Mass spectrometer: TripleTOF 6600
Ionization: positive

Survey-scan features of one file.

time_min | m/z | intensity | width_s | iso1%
8.69 | 724.794 | 1.1e3 | 4 | 84
8.69 | 740.761 | 1.1e3 | 4 | 84
8.70 | 786.402 | 5.3e3 | 4 | 82
8.70 | 524.604 | 1.6e3 | 4 | 81
8.72 | 882.134 | 2.2e3 | 4 | 149
8.72 | 727.332 | 1.9e3 | 4 | 85
8.72 | 883.137 | 1.6e3 | 3 | -
8.73 | 729.332 | 1.3e3 | 3 | 72
8.73 | 877.358 | 1.1e3 | 3 | 82
8.75 | 575.578 | 7.6e3 | 4 | -
8.75 | 828.336 | 6.7e3 | 4 | 42
8.75 | 844.472 | 6.4e3 | 4 | 43
8.75 | 863.364 | 6.0e3 | 4 | 72
8.75 | 858.386 | 3.2e3 | 4 | 89
8.75 | 583.236 | 3.1e3 | 4 | 91
8.75 | 745.868 | 3.0e3 | 4 | 90
8.75 | 588.561 | 2.8e3 | 4 | 75
8.75 | 862.861 | 2.8e3 | 4 | -
8.75 | 866.368 | 2.2e3 | 4 | 114
8.75 | 437.680 | 2.1e3 | 4 | 63
8.75 | 437.930 | 2.0e3 | 4 | 27
8.75 | 874.354 | 1.9e3 | 4 | 78
8.75 | 588.226 | 1.6e3 | 4 | -
8.75 | 575.246 | 1.5e3 | 4 | -
8.75 | 441.673 | 1.4e3 | 4 | 59
8.75 | 551.937 | 1.1e3 | 3 | 85
8.75 | 956.393 | 1.1e3 | 4 | 52
8.75 | 434.185 | 1.1e3 | 3 | -
8.75 | 441.923 | 1.1e3 | 3 | -
8.75 | 573.254 | 1.1e3 | 4 | 67
8.75 | 593.552 | 1.1e3 | 3 | 146
8.76 | 720.334 | 1.9e3 | 3 | 87
8.79 | 864.912 | 1.1e3 | 4 | 82
8.80 | 183.134 | 2.0e3 | 4 | 14
8.83 | 1081.560 | 1.3e3 | 12 | 38
8.84 | 721.043 | 7.0e3 | 13 | 111
8.84 | 728.369 | 1.8e3 | 12 | 113
8.84 | 578.302 | 1.4e3 | 16 | -
8.86 | 550.771 | 1.3e3 | 12 | -
8.87 | 682.818 | 3.1e3 | 4 | 84
8.87 | 768.668 | 1.6e3 | 4 | 111
8.87 | 1081.058 | 1.1e3 | 13 | -
8.91 | 632.975 | 7.2e3 | 3 | 96
8.91 | 948.959 | 5.0e3 | 3 | 100
8.91 | 634.308 | 3.5e3 | 4 | 94
8.91 | 648.971 | 1.9e3 | 4 | 92
8.91 | 484.470 | 1.6e3 | 3 | 49
8.91 | 484.720 | 1.6e3 | 3 | 24
8.91 | 645.625 | 1.4e3 | 3 | 93
8.91 | 759.719 | 1.3e3 | 3 | 133
8.91 | 640.301 | 1.2e3 | 3 | 118
8.91 | 650.950 | 1.1e3 | 3 | 91
8.91 | 972.951 | 1.1e3 | 4 | 119
8.93 | 651.858 | 1.2e3 | 3 | 60
8.97 | 271.954 | 2.3e3 | 23 | -
8.98 | 183.022 | 3.8e3 | 28 | 8
8.98 | 269.956 | 2.4e3 | 23 | -
9.01 | 659.826 | 2.2e3 | 4 | 68
9.04 | 1119.830 | 1.7e3 | 4 | -
9.04 | 1119.921 | 1.4e3 | 3 | -
9.04 | 1119.735 | 1.3e3 | 5 | -
9.05 | 1120.014 | 1.3e3 | 4 | -
9.05 | 1119.646 | 1.2e3 | 4 | -
9.06 | 965.637 | 1.3e3 | 4 | -
9.06 | 965.838 | 1.1e3 | 4 | -
9.08 | 917.937 | 8.5e3 | 4 | 95
9.08 | 612.294 | 5.7e3 | 4 | 88
9.08 | 624.943 | 3.9e3 | 4 | 96
9.08 | 928.926 | 2.7e3 | 3 | 101
9.08 | 630.267 | 2.5e3 | 3 | 80
9.08 | 619.619 | 1.9e3 | 4 | 95
9.08 | 965.436 | 1.3e3 | 4 | -
9.08 | 804.697 | 1.0e3 | 4 | 97
9.16 | 666.289 | 9.9e3 | 4 | 79
9.16 | 668.754 | 5.6e3 | 4 | -
9.16 | 658.292 | 5.1e3 | 4 | 66
9.16 | 446.173 | 5.0e3 | 4 | -
9.16 | 429.866 | 3.3e3 | 4 | 70
9.16 | 780.351 | 3.2e3 | 4 | 46
9.16 | 649.287 | 3.1e3 | 4 | 81
9.16 | 664.278 | 3.0e3 | 4 | 68
9.16 | 457.178 | 2.7e3 | 4 | 76
9.16 | 459.157 | 2.6e3 | 4 | 60
9.16 | 1079.498 | 2.5e3 | 4 | 59
9.16 | 604.225 | 2.4e3 | 4 | 73
9.16 | 453.832 | 2.4e3 | 4 | 83
9.16 | 680.245 | 2.4e3 | 4 | 81
9.16 | 445.841 | 2.0e3 | 4 | -
9.16 | 449.171 | 2.0e3 | 3 | 55
9.16 | 451.846 | 2.0e3 | 4 | 64
9.16 | 668.268 | 2.0e3 | 3 | -
9.16 | 504.241 | 1.9e3 | 4 | 29
9.16 | 458.822 | 1.8e3 | 4 | -
9.16 | 559.226 | 1.5e3 | 4 | 62
9.16 | 685.764 | 1.4e3 | 3 | -
9.16 | 334.137 | 1.2e3 | 4 | -
9.16 | 660.282 | 1.2e3 | 4 | 72
9.16 | 687.730 | 1.2e3 | 4 | -
9.16 | 463.806 | 1.2e3 | 7 | 78
9.16 | 851.387 | 1.0e3 | 4 | 48
9.17 | 950.456 | 5.7e3 | 4 | 50
9.17 | 916.437 | 2.9e3 | 4 | 49
9.17 | 688.232 | 2.3e3 | 4 | 61
9.17 | 641.289 | 2.1e3 | 4 | 92
9.17 | 657.283 | 1.8e3 | 4 | 66
9.17 | 640.296 | 1.1e3 | 3 | 52
9.20 | 696.768 | 7.6e3 | 4 | -
9.20 | 464.848 | 7.4e3 | 4 | -
9.20 | 1048.492 | 7.2e3 | 4 | 57
9.20 | 692.290 | 4.0e3 | 4 | 69
9.20 | 677.296 | 3.9e3 | 3 | 78
9.20 | 708.257 | 3.4e3 | 4 | 72
9.20 | 464.516 | 2.9e3 | 4 | -
9.20 | 472.507 | 2.9e3 | 4 | 87
9.20 | 652.258 | 2.8e3 | 3 | -
9.20 | 716.243 | 2.7e3 | 4 | 68
9.20 | 292.127 | 2.4e3 | 4 | -
9.20 | 467.846 | 2.4e3 | 4 | 63
9.20 | 492.241 | 2.1e3 | 4 | 26
9.20 | 477.496 | 1.9e3 | 4 | -
9.20 | 685.798 | 1.8e3 | 3 | -
9.20 | 715.741 | 1.7e3 | 4 | -
9.20 | 723.728 | 1.3e3 | 3 | 135
9.20 | 707.756 | 1.1e3 | 3 | -
9.20 | 463.515 | 1.0e3 | 4 | 99
9.22 | 694.302 | 9.8e3 | 5 | 82
9.22 | 686.304 | 5.7e3 | 5 | 72
9.22 | 448.541 | 4.5e3 | 5 | 70
9.22 | 669.300 | 3.9e3 | 3 | -
9.22 | 848.377 | 3.5e3 | 4 | 49
9.22 | 477.830 | 3.4e3 | 5 | 57
9.22 | 705.289 | 3.3e3 | 5 | 75
9.22 | 700.272 | 3.2e3 | 4 | 85
9.22 | 475.851 | 2.8e3 | 5 | 79
9.22 | 688.360 | 2.5e3 | 4 | -
9.22 | 696.278 | 2.4e3 | 3 | -
9.22 | 482.823 | 2.4e3 | 8 | 100
9.22 | 632.237 | 2.3e3 | 4 | 74
9.22 | 470.521 | 2.1e3 | 5 | 78
9.22 | 674.324 | 2.0e3 | 4 | -
9.22 | 914.455 | 1.7e3 | 4 | 58
9.22 | 713.272 | 1.5e3 | 5 | 92
9.22 | 703.279 | 1.4e3 | 3 | 75
9.22 | 469.845 | 1.2e3 | 5 | 85
9.22 | 459.188 | 1.1e3 | 3 | -
9.22 | 590.775 | 1.1e3 | 5 | 63
9.22 | 475.174 | 1.1e3 | 5 | 85
9.24 | 651.299 | 1.8e3 | 4 | 111
9.24 | 976.446 | 1.0e3 | 3 | 110
9.27 | 404.204 | 9.4e3 | 4 | 45
9.27 | 426.198 | 6.2e3 | 4 | 51
9.27 | 115.929 | 3.0e3 | 393 | 15
9.27 | 418.200 | 2.8e3 | 4 | 44
9.27 | 599.314 | 2.3e3 | 3 | 30
9.27 | 421.180 | 2.3e3 | 4 | 43
9.27 | 281.122 | 2.1e3 | 4 | 50
9.27 | 417.193 | 1.8e3 | 4 | 63
9.27 | 851.387 | 1.4e3 | 4 | 50
9.27 | 429.166 | 1.2e3 | 4 | 50
9.27 | 419.197 | 1.1e3 | 4 | 42
9.29 | 400.237 | 1.6e3 | 4 | 52
9.33 | 534.194 | 8.4e3 | 4 | 62
9.33 | 550.164 | 7.0e3 | 4 | 57
9.33 | 535.190 | 5.1e3 | 4 | 43
9.33 | 1045.401 | 3.1e3 | 4 | 63
9.33 | 549.661 | 2.4e3 | 5 | -
9.33 | 783.270 | 1.2e3 | 4 | 40
9.33 | 545.185 | 1.2e3 | 4 | 63
9.38 | 212.162 | 1.9e3 | 4 | -
9.40 | 122.963 | 7.5e3 | 254 | -
9.40 | 113.962 | 4.6e3 | 305 | -
9.40 | 246.860 | 2.4e3 | 73 | 11
9.40 | 140.950 | 1.3e3 | 528 | -
9.44 | 698.821 | 1.3e3 | 4 | 76
9.47 | 612.962 | 3.4e3 | 4 | 108
9.47 | 449.228 | 2.9e3 | 4 | 13
9.47 | 448.976 | 2.9e3 | 3 | 49
9.47 | 460.225 | 2.9e3 | 4 | -
9.47 | 459.974 | 2.6e3 | 4 | 54
9.47 | 607.630 | 1.5e3 | 4 | 107
9.47 | 894.946 | 1.3e3 | 3 | 89
9.47 | 457.467 | 1.1e3 | 3 | 47
9.47 | 457.716 | 1.1e3 | 4 | -
9.52 | 230.888 | 1.1e3 | 256 | -
9.55 | 955.952 | 7.4e3 | 4 | 101
9.55 | 637.637 | 6.7e3 | 4 | 99
9.55 | 650.287 | 4.1e3 | 4 | 105
9.55 | 655.612 | 3.1e3 | 4 | 86
9.55 | 966.942 | 2.0e3 | 4 | 99
9.55 | 644.963 | 1.9e3 | 4 | 110
9.55 | 642.969 | 1.2e3 | 4 | 118
9.67 | 109.942 | 4.0e3 | 296 | -
9.69 | 956.444 | 1.3e3 | 5 | 102
9.87 | 219.172 | 3.2e3 | 4 | 17
9.87 | 264.230 | 3.1e3 | 4 | 18
9.92 | 881.428 | 8.9e3 | 4 | 137
9.92 | 671.060 | 3.8e3 | 4 | 46
9.92 | 671.312 | 3.0e3 | 4 | 26
9.92 | 888.755 | 3.0e3 | 3 | 125
9.92 | 897.422 | 2.4e3 | 4 | 137
